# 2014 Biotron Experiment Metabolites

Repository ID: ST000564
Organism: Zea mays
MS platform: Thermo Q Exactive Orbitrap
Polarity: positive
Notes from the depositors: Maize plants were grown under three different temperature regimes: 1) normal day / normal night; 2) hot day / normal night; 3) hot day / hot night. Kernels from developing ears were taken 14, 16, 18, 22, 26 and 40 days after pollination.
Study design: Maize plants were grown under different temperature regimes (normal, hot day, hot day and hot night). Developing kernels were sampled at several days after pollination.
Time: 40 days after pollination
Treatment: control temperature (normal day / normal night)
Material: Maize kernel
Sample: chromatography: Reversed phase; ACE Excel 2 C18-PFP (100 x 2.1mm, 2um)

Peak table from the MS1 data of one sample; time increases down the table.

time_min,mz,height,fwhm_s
15.05,83.0418,1.3e5,2
15.06,110.5221,5.3e5,5
15.07,89.5072,4.7e5,2
15.08,90.5074,1.1e5,4
15.08,255.2512,7.1e4,8
15.09,299.2585,1.2e5,7
15.10,275.2585,8.1e4,5
15.10,254.2482,4.3e5,7
15.11,83.0414,1.7e5,2
15.11,101.0605,8.1e4,6
15.12,83.0811,1.8e5,5
15.12,132.0354,8.4e4,5
15.13,209.1904,2.9e5,5
15.14,110.5222,5.7e5,10
15.14,592.5028,9.7e4,19
15.16,759.5726,8.7e5,170
15.16,591.4987,2.6e5,18
15.16,937.5884,1.8e5,19
15.16,90.5074,1.1e5,7
15.16,551.4258,9.9e4,22
15.16,291.2321,7.4e4,10
15.17,89.5072,4.9e5,2
15.17,273.2212,7.7e4,12
15.18,932.6316,1.2e5,17
15.18,938.5900,9.7e4,16
15.19,403.2335,7.7e4,5
15.19,83.0812,1.9e5,3
15.19,132.0355,9.1e4,7
15.20,111.1174,2.7e5,5
15.20,425.2149,7.6e4,5
15.20,129.1278,7.4e4,5
15.20,199.1695,5.0e5,5
15.20,89.5073,4.8e5,3
15.20,335.2583,1.0e5,22
15.21,97.0767,3.8e5,242
15.22,90.5073,1.1e5,10
15.22,101.0605,8.0e4,3
15.25,89.5072,5.0e5,4
15.25,371.1831,1.3e5,5
15.25,81.5211,9.4e4,8
